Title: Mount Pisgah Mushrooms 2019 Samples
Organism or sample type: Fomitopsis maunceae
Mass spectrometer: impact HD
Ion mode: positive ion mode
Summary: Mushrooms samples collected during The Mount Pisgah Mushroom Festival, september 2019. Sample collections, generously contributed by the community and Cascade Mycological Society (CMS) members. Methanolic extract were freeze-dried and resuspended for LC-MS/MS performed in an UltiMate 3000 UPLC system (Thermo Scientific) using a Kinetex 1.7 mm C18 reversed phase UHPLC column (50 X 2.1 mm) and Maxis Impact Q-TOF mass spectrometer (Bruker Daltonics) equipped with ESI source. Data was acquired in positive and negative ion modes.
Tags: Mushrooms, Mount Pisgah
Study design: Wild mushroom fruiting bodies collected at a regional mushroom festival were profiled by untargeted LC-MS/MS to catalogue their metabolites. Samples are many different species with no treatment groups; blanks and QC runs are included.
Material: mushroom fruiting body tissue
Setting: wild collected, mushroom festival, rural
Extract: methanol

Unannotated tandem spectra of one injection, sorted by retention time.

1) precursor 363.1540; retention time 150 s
above 50% of base peak: m/z 363.1535
15-50%: m/z 305.1449, 261.0193
below 4%: m/z 306.1478, 320.0976, 262.0242, 137.0012, 307.1501, 247.0522, 190.0636, 187.0617, 257.0955, 346.1162, 130.9747, 176.9874, 177.0217, 275.0988, 168.9761, 84.0161, 198.0568, 233.0395, 98.9500, 110.0452, 178.0672, 361.1473, 347.1183

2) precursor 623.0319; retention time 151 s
above 50% of base peak: m/z 623.0317, 540.0032
15-50%: m/z 477.9850, 558.0143, 393.9638, 455.9843, 475.9902
4-15%: m/z 415.9667, 541.0067, 413.9719, 457.9791, 351.9505, 331.9449, 289.9292, 333.9387
below 4%: m/z 290.9173

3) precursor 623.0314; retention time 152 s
above 50% of base peak: m/z 623.0323, 540.0029
15-50%: m/z 477.9843, 558.0142, 393.9636, 475.9886, 455.9815
4-15%: m/z 413.9702, 415.9692, 541.0069, 331.9440, 351.9512, 457.9787, 289.9331

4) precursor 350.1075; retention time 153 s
above 50% of base peak: m/z 335.0838
15-50%: m/z 289.0773, 218.0345, 220.0507, 350.1075
4-15%: m/z 336.0859, 233.0229, 219.0391, 337.0792
below 4%: m/z 291.0897, 191.0140, 190.0375, 137.0002, 290.0784, 221.0520, 250.0271

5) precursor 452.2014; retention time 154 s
above 50% of base peak: m/z 145.0383, 130.0262
15-50%: m/z 177.0134, 199.0531, 99.0281, 153.0437, 181.0408
4-15%: m/z 256.0779, 177.9970, 127.0264, 220.1195, 274.0896, 84.0155, 231.0277, 195.0249, 131.0235, 288.0526, 146.0418, 211.0546, 112.0137, 159.9855, 91.9879, 306.0659
below 4%: m/z 200.0558, 249.0415, 136.0152, 100.0300, 149.0158

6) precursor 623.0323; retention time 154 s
above 50% of base peak: m/z 623.0313, 540.0040
15-50%: m/z 477.9852, 558.0134, 393.9644, 455.9835, 475.9905
4-15%: m/z 415.9676, 541.0063, 413.9709, 331.9448, 351.9510
below 4%: m/z 457.9798, 289.9287

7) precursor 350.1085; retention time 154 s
above 50% of base peak: m/z 335.0836
15-50%: m/z 220.0502, 350.1066
4-15%: m/z 336.0860, 218.0349, 337.0820, 221.0535, 289.0744, 248.0467, 247.0413
below 4%: m/z 219.0433, 233.0223, 137.0001, 248.0872, 291.0933, 219.0069, 334.0736, 275.0593, 179.0219, 222.0495

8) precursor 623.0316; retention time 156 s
above 50% of base peak: m/z 623.0316, 540.0036
15-50%: m/z 477.9844, 558.0134, 475.9897, 393.9622
4-15%: m/z 455.9829, 413.9708, 331.9437, 415.9660, 541.0067, 351.9508, 289.9294, 353.9478, 457.9780

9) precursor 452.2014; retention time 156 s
above 50% of base peak: m/z 145.0385, 130.0254
15-50%: m/z 177.0130, 199.0530, 99.0276, 153.0445
4-15%: m/z 177.9975, 181.0412, 195.0250, 274.0887, 256.0794, 127.0265, 220.1187, 131.0236, 231.0290, 146.0417, 91.9877, 288.0544, 217.0630, 136.0155, 306.0632
below 4%: m/z 257.0652, 185.0190, 159.9845, 249.0406, 84.0161, 200.0572, 211.0538

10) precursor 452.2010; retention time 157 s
above 50% of base peak: m/z 145.0382, 130.0256
15-50%: m/z 177.0127, 199.0531, 99.0280, 153.0435, 181.0417
4-15%: m/z 195.0241, 177.9969, 127.0252, 274.0904, 220.1204, 146.0411, 84.0152, 256.0787, 131.0244, 91.9885, 288.0531, 231.0255, 159.9856, 200.0557, 112.0140
below 4%: m/z 136.0163, 323.1524, 149.0160, 179.0092, 185.0173, 211.0532

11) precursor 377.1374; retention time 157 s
above 50% of base peak: m/z 243.0723
15-50%: m/z 305.1446, 172.0667
4-15%: m/z 244.0777, 216.0598, 375.1216, 219.0493, 179.0748, 164.0843, 359.1256, 200.0629, 315.0948, 178.0673, 136.9994
below 4%: m/z 198.0496, 188.0533, 361.0979, 99.0160, 245.0758, 173.0712, 190.0797, 194.0981, 269.0353, 271.1287, 213.0719

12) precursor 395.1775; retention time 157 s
above 50% of base peak: m/z 393.2020, 130.0257
15-50%: m/z 383.1287, 217.0648, 84.0147, 154.0285
4-15%: m/z 88.0100, 200.0386, 340.1089, 295.0491, 171.0555, 131.0300, 153.0449, 161.0782
below 4%: m/z 199.0542, 384.1320, 296.0532, 137.0000, 98.0324

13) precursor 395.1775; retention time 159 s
above 50% of base peak: m/z 130.0254
15-50%: m/z 217.0653, 84.0150, 154.0290, 88.0109, 161.0777, 171.0564
4-15%: m/z 383.1267, 393.2019, 200.0376, 211.1143, 199.0534, 131.0311, 209.0992, 340.1059, 153.0430, 120.9704
below 4%: m/z 384.1305, 218.0692, 162.0781, 138.0000, 266.1286, 102.0287, 155.0286, 295.0457, 207.0829, 172.0613

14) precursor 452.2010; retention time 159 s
above 50% of base peak: m/z 145.0388, 318.1448
15-50%: m/z 130.0259, 177.0132, 267.1426, 199.0541, 99.0274, 300.1325, 256.0751
4-15%: m/z 127.0242, 255.0538, 265.0891, 178.0014, 153.0437, 181.0405, 319.1506, 267.1044, 131.0241, 245.0921, 220.1201, 306.0587, 271.1416, 146.0414, 192.0661, 136.9990, 342.0862, 434.1863, 269.1555

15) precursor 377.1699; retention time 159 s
above 50% of base peak: m/z 377.1712, 243.0730, 315.0945
15-50%: m/z 178.0657, 361.1002, 179.0726, 149.0616, 218.0348, 123.0561
4-15%: m/z 244.0753, 362.1007, 317.1060, 375.1172, 316.0932, 220.0473, 229.1391, 216.0583, 305.1462, 137.0004, 190.0726, 180.0746, 219.0367, 148.0537, 172.0651, 357.1108, 132.0544, 246.0322, 86.0308

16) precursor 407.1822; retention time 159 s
above 50% of base peak: m/z 407.1829
15-50%: m/z 145.0384, 349.1726, 273.0482, 99.0272, 86.0320, 110.0333, 389.1047
4-15%: m/z 230.0947, 337.2052, 213.0759, 195.0581, 211.1160, 307.1881, 225.0906, 161.0418, 138.0333, 155.0598, 219.0938, 120.0548, 275.0670, 231.0566, 333.1132, 129.0794, 175.0692, 216.0599, 239.0089, 166.9917

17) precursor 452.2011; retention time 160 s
above 50% of base peak: m/z 145.0381
15-50%: m/z 199.0533, 99.0279, 130.0256, 153.0441, 181.0414
4-15%: m/z 256.0784, 220.1198, 127.0259, 274.0905, 146.0415, 211.0541, 136.0159
below 4%: m/z 84.0153, 200.0566, 239.0506, 323.1519, 177.0741

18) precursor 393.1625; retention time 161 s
above 50% of base peak: m/z 130.0256
15-50%: m/z 211.1135, 262.1517, 84.0150, 217.0646, 137.9975
4-15%: m/z 200.0391, 120.9709, 154.0294, 171.0574, 199.0535, 214.0694, 88.0109, 267.0480, 209.0989, 263.1541, 227.0817, 195.0135, 153.0427, 136.9993, 312.0401
below 4%: m/z 105.0432, 250.0166, 186.0016, 331.1364, 211.0436, 108.0180, 123.0152

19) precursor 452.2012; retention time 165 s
above 50% of base peak: m/z 145.0382
15-50%: m/z 99.0279, 130.0258, 199.0535, 177.0130, 153.0440
4-15%: m/z 181.0413, 127.0260, 256.0789, 177.9975, 84.0152, 195.0253, 274.0902, 146.0422, 211.0547, 136.0158, 131.0237, 288.0523, 200.0559, 220.1202
below 4%: m/z 231.0283, 91.9880, 159.0615, 257.0632, 306.0635, 112.0134, 100.0311, 175.0593

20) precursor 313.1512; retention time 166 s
above 50% of base peak: m/z 311.1709
15-50%: m/z 311.1342, 136.9997, 313.1499
4-15%: m/z 86.0311, 105.0425, 297.0858, 123.0578, 192.0455, 107.0592, 203.0865, 95.0592, 143.0633, 144.0534, 210.9733, 174.9512, 136.0504, 231.0244, 233.0539, 225.0072, 200.0494, 211.0506, 201.0256, 228.0813, 179.0654, 277.1583, 150.0724, 235.0827

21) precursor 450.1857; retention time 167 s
above 50% of base peak: m/z 145.0381, 177.0130, 130.0258
15-50%: m/z 199.0532, 99.0280, 153.0440, 177.9973, 195.0250, 181.0409
4-15%: m/z 127.0262, 288.0523, 84.0153, 256.0779, 131.0229, 231.0280, 274.0902, 211.0546, 306.0648, 159.9855, 112.0137, 91.9883, 146.0411, 136.0168, 175.0578, 159.0616, 200.0559, 249.0371, 179.0079

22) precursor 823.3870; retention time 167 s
above 50% of base peak: m/z 577.2247
15-50%: m/z 449.1624, 520.2007, 690.3092, 823.3885, 578.2264, 455.1845, 162.0333, 275.1262, 691.3137, 521.2060
4-15%: m/z 263.0888, 421.1687, 320.1153, 662.3132, 450.1642, 345.1301, 416.1702, 398.1590, 315.1184, 327.1199, 303.0874, 476.1756, 533.1951, 258.0941, 247.1290, 216.0805, 489.1571

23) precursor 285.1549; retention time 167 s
above 50% of base peak: m/z 108.0179, 155.9896, 92.0214
4-15%: m/z 129.9926, 156.9914, 93.0250, 109.0215, 110.0344
below 4%: m/z 157.9871, 65.0074, 131.9890, 131.0626

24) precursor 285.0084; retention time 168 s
above 50% of base peak: m/z 108.0181, 155.9896, 92.0213
4-15%: m/z 129.9924, 110.0338, 109.0211, 156.9924
below 4%: m/z 131.9898, 93.0248, 157.9865, 65.0071, 80.0198

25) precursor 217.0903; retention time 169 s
above 50% of base peak: m/z 155.0486, 111.0178
15-50%: m/z 173.0604, 83.0197, 113.0338, 127.0511
4-15%: m/z 101.0325, 99.0164, 217.0900, 137.0358, 156.0530
below 4%: m/z 129.0312, 88.9935, 112.0227

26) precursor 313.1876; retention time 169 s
above 50% of base peak: m/z 313.1868, 311.1712
4-15%: m/z 311.1305
below 4%: m/z 237.0503, 151.0547, 105.0428, 109.0767, 86.0316, 164.0516, 298.1274, 269.1169, 221.0318, 155.9866, 86.0671, 293.1713, 226.0670, 99.0180, 136.0517, 157.0443, 159.0943, 253.1267, 123.0537, 297.1689, 205.0986, 152.0512, 226.0912, 171.0955, 297.0900

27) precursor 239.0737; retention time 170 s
above 50% of base peak: m/z 239.0726
4-15%: m/z 91.0259, 105.0431, 95.0592, 145.0759, 107.0614, 131.0590, 130.9790, 132.0638, 109.0744, 119.0599, 146.0859, 95.0197, 133.0803, 81.0385, 113.0164, 117.0432, 132.9981, 147.0973
below 4%: m/z 77.0091, 168.0402, 143.0523, 182.0392, 123.0587, 125.0345, 159.0944, 130.0470

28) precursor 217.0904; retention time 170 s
above 50% of base peak: m/z 155.0482, 111.0178
15-50%: m/z 83.0200, 173.0606, 113.0329, 101.0329, 127.0506
4-15%: m/z 99.0169, 217.0894, 156.0524
below 4%: m/z 119.0587, 159.0936, 137.0342, 87.0165, 144.0626, 129.0304, 112.0219, 131.0600, 105.0424, 130.0547, 145.0795

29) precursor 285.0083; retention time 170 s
above 50% of base peak: m/z 108.0180, 155.9896, 92.0214
4-15%: m/z 129.9919, 109.0204, 65.0071, 110.0344, 156.9925
below 4%: m/z 93.0252, 80.0194, 157.9866, 164.0856, 131.9887, 124.0148

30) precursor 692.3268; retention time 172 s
above 50% of base peak: m/z 290.1021
15-50%: m/z 219.0579, 162.0327, 403.1887, 277.0706, 186.0681, 575.2424, 291.1063, 692.3198, 262.1050, 271.1622, 622.0282, 375.1913, 220.0630
4-15%: m/z 253.1255, 191.0610, 299.1582, 346.1270, 460.2117, 86.0682, 576.2457, 376.2026, 435.2514, 163.0391, 115.0246, 134.0387, 249.0709, 419.1988
